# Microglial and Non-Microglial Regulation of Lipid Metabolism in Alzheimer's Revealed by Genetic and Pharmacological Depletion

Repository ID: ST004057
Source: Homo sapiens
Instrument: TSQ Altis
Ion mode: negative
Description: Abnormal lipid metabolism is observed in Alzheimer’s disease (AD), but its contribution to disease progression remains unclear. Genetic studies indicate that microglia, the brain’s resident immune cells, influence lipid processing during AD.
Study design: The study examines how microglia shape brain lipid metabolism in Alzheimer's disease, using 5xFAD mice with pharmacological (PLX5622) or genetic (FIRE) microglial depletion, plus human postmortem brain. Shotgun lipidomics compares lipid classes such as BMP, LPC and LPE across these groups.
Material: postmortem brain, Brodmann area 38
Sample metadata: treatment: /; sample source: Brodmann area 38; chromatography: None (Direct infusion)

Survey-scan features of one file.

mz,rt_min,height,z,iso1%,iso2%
620.7,0.36,4.8e4,-,-,-
647.1,0.36,4.7e4,-,-,-
744.0,0.36,4.4e4,-,-,-
865.0,0.36,4.3e4,-,-,-
689.8,0.36,4.3e4,-,-,-
946.3,0.36,4.2e4,1,82,-
985.2,0.36,4.2e4,-,-,-
945.2,0.36,4.2e4,-,-,-
729.1,0.36,4.1e4,-,-,-
819.1,0.36,4.0e4,-,-,-
933.7,0.36,3.6e4,-,-,-
677.3,0.36,3.4e4,-,-,-
972.6,0.36,3.4e4,-,-,-
990.8,0.36,3.1e4,-,-,-
750.1,0.37,8.1e4,-,-,-
686.0,0.37,7.3e4,-,-,-
609.9,0.37,6.9e4,-,-,-
915.1,0.37,6.3e4,-,-,-
606.8,0.37,6.1e4,-,-,-
661.2,0.37,6.0e4,-,-,-
778.1,0.37,5.9e4,-,-,-
657.6,0.37,5.8e4,-,-,-
692.3,0.37,5.8e4,-,-,-
642.9,0.37,5.7e4,-,-,-
698.8,0.37,5.7e4,-,-,-
613.7,0.37,5.7e4,-,-,-
697.9,0.37,5.5e4,-,-,-
898.0,0.37,5.4e4,-,-,-
622.7,0.37,5.3e4,-,-,-
618.4,0.37,5.2e4,-,-,-
714.8,0.37,5.1e4,-,-,-
653.9,0.37,5.0e4,-,-,-
803.6,0.37,4.5e4,-,-,-
638.9,0.37,4.5e4,-,-,-
879.4,0.37,4.5e4,-,-,-
638.4,0.37,4.5e4,-,-,-
649.3,0.37,4.0e4,-,-,-
923.5,0.37,3.8e4,-,-,-
980.7,0.37,3.8e4,-,-,-
938.0,0.37,3.6e4,-,-,-
773.1,0.37,3.3e4,-,-,-
989.1,0.37,3.3e4,-,-,-
949.3,0.37,2.6e4,-,-,-
798.6,0.39,7.7e4,-,-,-
611.8,0.39,7.4e4,-,-,-
639.6,0.39,7.0e4,-,-,-
618.8,0.39,6.5e4,-,-,-
712.6,0.39,6.3e4,-,-,-
641.9,0.39,6.3e4,-,-,-
636.8,0.39,6.1e4,-,-,-
695.8,0.39,6.1e4,-,-,-
952.3,0.39,5.9e4,-,-,-
899.1,0.39,5.6e4,-,-,-
787.2,0.39,5.5e4,-,-,-
645.5,0.39,5.1e4,-,-,-
894.2,0.39,5.0e4,-,-,-
967.3,0.39,4.9e4,-,-,-
909.4,0.39,4.9e4,-,-,-
633.6,0.39,4.9e4,-,-,-
853.3,0.39,4.8e4,-,-,-
855.2,0.39,4.5e4,-,-,-
783.3,0.39,4.1e4,-,-,-
972.0,0.39,4.0e4,-,-,-
924.4,0.39,3.9e4,-,-,-
955.0,0.39,3.6e4,-,-,-
877.4,0.39,3.6e4,-,-,-
614.7,0.40,8.2e4,-,-,-
659.7,0.40,7.3e4,-,-,-
628.7,0.40,7.1e4,-,-,-
671.5,0.40,6.8e4,-,-,-
627.7,0.40,6.5e4,-,-,-
654.7,0.40,6.2e4,-,-,-
610.8,0.40,6.0e4,-,-,-
844.4,0.40,5.9e4,-,-,-
699.8,0.40,5.8e4,-,-,-
616.8,0.40,5.8e4,-,-,-
681.8,0.40,5.7e4,-,-,-
818.0,0.40,5.2e4,-,-,-
669.6,0.40,4.8e4,-,-,-
995.5,0.40,4.8e4,-,-,-
802.4,0.40,4.7e4,-,-,-
950.2,0.40,4.4e4,-,-,-
668.6,0.40,4.2e4,-,-,-
992.0,0.40,4.1e4,-,-,-
968.7,0.40,4.1e4,-,-,-
984.2,0.40,4.0e4,-,-,-
873.2,0.40,3.8e4,-,-,-
993.5,0.40,3.3e4,1,73,-
921.9,0.40,3.2e4,-,-,-
710.9,0.41,7.0e4,-,-,-
720.1,0.41,6.9e4,1,69,-
693.0,0.41,6.9e4,-,-,-
620.9,0.41,6.8e4,-,-,-
771.2,0.41,6.7e4,-,-,-
663.3,0.41,6.4e4,-,-,-
634.3,0.41,6.3e4,-,-,-
637.6,0.41,6.2e4,-,-,-
681.3,0.41,6.0e4,-,-,-
690.3,0.41,5.8e4,-,-,-
660.7,0.41,5.6e4,-,-,-
758.0,0.41,5.5e4,-,-,-
605.8,0.41,5.5e4,-,-,-
697.4,0.41,5.0e4,-,-,-
867.6,0.41,5.0e4,-,-,-
619.3,0.41,5.0e4,-,-,-
813.1,0.41,4.7e4,1,69,-
943.2,0.41,4.5e4,-,-,-
753.0,0.41,4.4e4,-,-,-
950.6,0.41,4.1e4,-,-,-
910.8,0.41,4.1e4,-,-,-
902.2,0.41,3.8e4,-,-,-
664.7,0.41,3.7e4,-,-,-
976.2,0.41,2.7e4,-,-,-
713.5,0.43,7.9e4,-,-,-
694.8,0.43,6.3e4,-,-,-
916.7,0.43,5.4e4,-,-,-
902.8,0.43,4.8e4,1,80,-
907.1,0.43,3.6e4,-,-,-
906.2,0.43,3.5e4,-,-,-
990.4,0.43,3.3e4,-,-,-
832.4,0.44,9.1e4,-,-,-
883.6,0.44,7.6e4,-,-,-
753.7,0.44,7.6e4,-,-,-
674.5,0.44,5.9e4,-,-,-
676.9,0.44,5.9e4,-,-,-
965.2,0.44,4.2e4,-,-,-
913.1,0.44,4.0e4,-,-,-
741.3,0.44,4.0e4,-,-,-
974.7,0.44,3.9e4,-,-,-
990.0,0.44,2.8e4,-,-,-
845.7,0.45,8.2e4,-,-,-
731.1,0.45,8.1e4,1,73,-
806.7,0.45,7.1e4,-,-,-
714.3,0.45,6.5e4,-,-,-
648.7,0.45,6.1e4,-,-,-
826.6,0.45,6.1e4,-,-,-
825.6,0.45,6.0e4,-,-,-
876.7,0.45,5.3e4,-,-,-
653.3,0.45,5.2e4,-,-,-
649.7,0.45,4.8e4,-,-,-
843.3,0.45,4.7e4,-,-,-
660.1,0.45,4.6e4,-,-,-
980.0,0.45,4.5e4,-,-,-
925.6,0.45,4.3e4,1,58,-
958.7,0.45,4.1e4,-,-,-
611.2,0.45,4.0e4,-,-,-
804.2,0.45,3.6e4,-,-,-
897.7,0.45,3.4e4,-,-,-
982.8,0.45,2.9e4,-,-,-
769.7,0.47,1.0e5,-,-,-
722.7,0.47,8.1e4,-,-,-
702.4,0.47,6.9e4,-,-,-
644.9,0.47,6.8e4,-,-,-
662.9,0.47,6.0e4,-,-,-
734.8,0.47,4.9e4,-,-,-
900.6,0.47,4.7e4,-,-,-
851.6,0.47,4.5e4,-,-,-
903.8,0.47,4.3e4,-,-,-
613.4,0.47,4.3e4,-,-,-
784.9,0.48,7.5e4,-,-,-
738.0,0.48,7.4e4,-,-,-
737.0,0.48,7.3e4,-,-,-
739.1,0.48,7.2e4,-,-,-
755.3,0.48,6.6e4,-,-,-
781.6,0.48,6.2e4,-,-,-
799.2,0.48,5.6e4,-,-,-
695.4,0.48,5.3e4,-,-,-
761.4,0.48,5.0e4,-,-,-
607.3,0.48,4.4e4,-,-,-
893.4,0.48,4.4e4,-,-,-
973.8,0.48,3.8e4,-,-,-
800.8,0.48,3.8e4,-,-,-
931.4,0.48,3.7e4,-,-,-
912.1,0.48,3.7e4,-,-,-
909.8,0.48,3.5e4,-,-,-
740.1,0.49,6.2e4,-,-,-
720.7,0.49,5.7e4,-,-,-
865.8,0.49,4.5e4,-,-,-
620.3,0.49,4.3e4,-,-,-
719.2,0.49,4.2e4,-,-,-
638.8,0.49,3.8e4,-,-,-
937.5,0.49,3.8e4,-,-,-
811.9,0.49,3.7e4,-,-,-
730.4,0.51,8.4e4,-,-,-
740.4,0.51,5.5e4,-,-,-
853.6,0.51,5.3e4,-,-,-
854.7,0.51,5.0e4,-,-,-
657.2,0.51,4.7e4,-,-,-
654.3,0.51,4.2e4,-,-,-
940.7,0.51,3.9e4,-,-,-
799.6,0.52,6.2e4,-,-,-
723.3,0.52,6.1e4,-,-,-
666.4,0.52,5.3e4,-,-,-
665.3,0.52,5.0e4,-,-,-
856.3,0.52,4.3e4,-,-,-
823.7,0.53,6.8e4,-,-,-
905.6,0.53,6.4e4,-,-,-
831.5,0.53,6.1e4,-,-,-
759.6,0.53,5.7e4,-,-,-
609.2,0.53,5.4e4,-,-,-
913.6,0.53,5.3e4,-,-,-
882.1,0.53,4.4e4,-,-,-
926.5,0.53,4.2e4,-,-,-
782.1,0.53,4.1e4,-,-,-
695.0,0.53,3.9e4,-,-,-
997.8,0.53,3.5e4,1,69,-
985.0,0.53,2.5e4,-,-,-
938.5,0.53,2.4e4,-,-,-
945.0,0.53,1.8e4,-,-,-
735.4,0.55,7.8e4,-,-,-
807.6,0.55,6.7e4,-,-,-
689.5,0.55,6.5e4,-,-,-
861.7,0.55,5.6e4,-,-,-
651.2,0.55,5.1e4,-,-,-
927.6,0.55,5.1e4,-,-,-
641.5,0.55,5.0e4,-,-,-
691.1,0.55,4.9e4,-,-,-
874.7,0.55,4.7e4,-,-,-
974.1,0.55,4.7e4,-,-,-
802.3,0.55,4.5e4,-,-,-
682.2,0.55,4.1e4,-,-,-
663.6,0.55,4.0e4,-,-,-
787.8,0.56,4.8e4,-,-,-
818.2,0.56,4.4e4,-,-,-
628.2,0.56,4.4e4,-,-,-
991.6,0.56,4.0e4,-,-,-
954.6,0.56,3.1e4,-,-,-
731.6,0.57,6.6e4,-,-,-
623.9,0.57,6.3e4,-,-,-
683.0,0.57,5.4e4,-,-,-
736.7,0.57,5.1e4,-,-,-
950.2,0.57,3.6e4,-,-,-
631.0,0.57,3.5e4,-,-,-
936.2,0.57,2.8e4,-,-,-
988.3,0.57,2.8e4,-,-,-
781.4,0.59,7.3e4,-,-,-
636.0,0.59,4.9e4,-,-,-
691.5,0.59,4.9e4,-,-,-
870.8,0.59,4.5e4,-,-,-
674.1,0.59,4.5e4,-,-,-
604.1,0.59,4.0e4,-,-,-
947.7,0.59,3.8e4,-,-,-
944.4,0.59,3.7e4,1,90,-
666.0,0.59,3.4e4,-,-,-
924.2,0.59,2.9e4,-,-,-
997.6,0.59,2.4e4,-,-,-
738.3,0.60,9.5e4,1,43,-
759.4,0.60,8.7e4,-,-,-
816.6,0.60,8.1e4,-,-,-
758.5,0.60,7.3e4,-,-,-
830.5,0.60,6.3e4,-,-,-
632.1,0.60,6.2e4,-,-,-
713.1,0.60,6.0e4,-,-,-
672.0,0.60,4.0e4,-,-,-
995.9,0.60,4.0e4,1,90,-
943.6,0.60,3.3e4,-,-,-
874.4,0.60,3.2e4,-,-,-
914.7,0.60,3.1e4,-,-,-
929.0,0.60,3.0e4,-,-,-
708.1,0.61,6.6e4,-,-,-
897.6,0.61,6.6e4,-,-,-
669.1,0.61,5.9e4,-,-,-
976.8,0.61,5.2e4,-,-,-
865.6,0.61,4.9e4,-,-,-
896.8,0.61,4.5e4,-,-,-
929.7,0.61,4.3e4,-,-,-
691.9,0.61,4.1e4,-,-,-
648.3,0.61,4.0e4,-,-,-
705.9,0.61,3.9e4,-,-,-
970.3,0.61,3.3e4,1,76,-
938.1,0.61,2.6e4,-,-,-
841.6,0.63,1.3e5,-,-,-
673.2,0.63,8.5e4,-,-,-
740.6,0.63,7.3e4,-,-,-
723.7,0.63,7.0e4,-,-,-
798.9,0.63,6.7e4,-,-,-
607.9,0.63,6.5e4,-,-,-
680.6,0.63,6.1e4,-,-,-
614.8,0.63,6.0e4,-,-,-
658.1,0.63,5.9e4,-,-,-
881.6,0.63,5.8e4,-,-,-
618.0,0.63,5.6e4,-,-,-
621.1,0.63,5.6e4,-,-,-
645.2,0.63,5.5e4,-,-,-
814.4,0.63,5.5e4,-,-,-
826.1,0.63,5.0e4,-,-,-
608.9,0.63,4.9e4,-,-,-
859.2,0.63,4.8e4,-,-,-
862.0,0.63,4.8e4,-,-,-
607.0,0.63,4.5e4,-,-,-
609.7,0.63,4.4e4,-,-,-
612.5,0.63,4.2e4,-,-,-
625.3,0.63,4.2e4,-,-,-
699.9,0.63,3.5e4,-,-,-
898.1,0.63,3.4e4,-,-,-
992.2,0.63,3.4e4,-,-,-
982.1,0.63,2.9e4,-,-,-
966.9,0.63,2.9e4,-,-,-
971.0,0.63,2.4e4,-,-,-
937.1,0.63,2.4e4,-,-,-
871.9,0.63,2.2e4,-,-,-
760.4,0.64,7.5e4,-,-,-
711.3,0.64,6.2e4,-,-,-
713.5,0.64,6.1e4,-,-,-
675.9,0.64,5.8e4,-,-,-
704.3,0.64,5.3e4,-,-,-
979.5,0.64,5.1e4,1,91,-
919.1,0.64,4.4e4,-,-,-
851.5,0.64,3.9e4,-,-,-
926.9,0.64,3.4e4,-,-,-
722.4,0.65,8.7e4,-,-,-
784.5,0.65,8.3e4,-,-,-
714.6,0.65,7.7e4,1,58,-
730.0,0.65,6.7e4,-,-,-
808.0,0.65,6.1e4,-,-,-
652.3,0.65,5.2e4,-,-,-
829.6,0.65,4.6e4,-,-,-
868.9,0.65,4.4e4,1,84,-
919.7,0.65,4.1e4,-,-,-
975.0,0.65,3.7e4,-,-,-
996.6,0.65,3.4e4,-,-,-
948.6,0.65,3.4e4,-,-,-
911.8,0.65,2.6e4,-,-,-
730.7,0.67,7.7e4,-,-,-
670.6,0.67,6.5e4,-,-,-
674.9,0.67,6.4e4,-,-,-
660.2,0.67,4.3e4,-,-,-
638.7,0.67,3.4e4,-,-,-
990.8,0.67,3.3e4,-,-,-
959.5,0.67,3.3e4,-,-,-
915.2,0.67,3.3e4,-,-,-
999.5,0.67,3.1e4,-,-,-
995.6,0.67,3.1e4,-,-,-
890.8,0.68,6.8e4,-,-,-
760.9,0.68,6.2e4,-,-,-
644.0,0.68,4.3e4,-,-,-
734.5,0.68,4.0e4,-,-,-
923.1,0.68,2.8e4,-,-,-
983.7,0.68,2.4e4,-,-,-
797.7,0.69,1.0e5,-,-,-
702.6,0.69,7.9e4,-,-,-
785.3,0.69,5.4e4,-,-,-
880.7,0.69,5.3e4,-,-,-
647.5,0.69,4.6e4,-,-,-
960.6,0.69,4.6e4,-,-,-
949.7,0.69,4.4e4,-,-,-
855.5,0.69,4.2e4,-,-,-
905.0,0.69,4.2e4,-,-,-
717.3,0.69,4.0e4,-,-,-
946.8,0.69,4.0e4,-,-,-
909.4,0.69,4.0e4,-,-,-
875.3,0.69,3.5e4,-,-,-
831.9,0.69,3.5e4,-,-,-
984.5,0.69,3.4e4,-,-,-
966.0,0.69,3.3e4,-,-,-
968.4,0.69,2.7e4,-,-,-
669.9,0.71,4.4e4,-,-,-
928.6,0.71,4.0e4,-,-,-
843.1,0.71,3.9e4,-,-,-
941.9,0.71,3.7e4,-,-,-
860.2,0.71,3.2e4,-,-,-
976.5,0.71,3.0e4,-,-,-
926.0,0.71,2.8e4,-,-,-
970.7,0.71,2.7e4,-,-,-
739.5,0.72,7.2e4,-,-,-
814.1,0.72,4.9e4,-,-,-
713.8,0.72,4.8e4,-,-,-
610.1,0.72,4.7e4,-,-,-
656.4,0.72,4.5e4,-,-,-
901.1,0.72,3.5e4,-,-,-
932.3,0.72,3.5e4,-,-,-
920.4,0.72,3.4e4,-,-,-
851.9,0.72,3.4e4,-,-,-
755.6,0.74,7.8e4,-,-,-
682.2,0.74,6.5e4,-,-,-
732.5,0.74,5.9e4,-,-,-
972.4,0.74,4.0e4,-,-,-
646.0,0.74,3.9e4,-,-,-
876.3,0.74,3.6e4,-,-,-
866.1,0.74,3.2e4,-,-,-
954.7,0.74,3.1e4,-,-,-
993.7,0.74,2.6e4,-,-,-
620.4,0.75,5.4e4,-,-,-
635.3,0.75,5.4e4,-,-,-
933.3,0.75,4.9e4,-,-,-
705.5,0.75,4.8e4,-,-,-
611.2,0.75,4.7e4,-,-,-
624.9,0.75,4.6e4,-,-,-
893.4,0.75,3.9e4,-,-,-
893.9,0.75,3.8e4,-,-,-
651.9,0.75,3.4e4,-,-,-
943.3,0.75,3.2e4,-,-,-
938.6,0.75,2.8e4,-,-,-
733.5,0.76,5.8e4,-,-,-
671.6,0.76,5.4e4,-,-,-
697.2,0.76,4.7e4,-,-,-
883.2,0.76,3.6e4,-,-,-
974.6,0.76,2.8e4,-,-,-
971.7,0.76,2.8e4,-,-,-
843.7,0.78,6.0e4,-,-,-
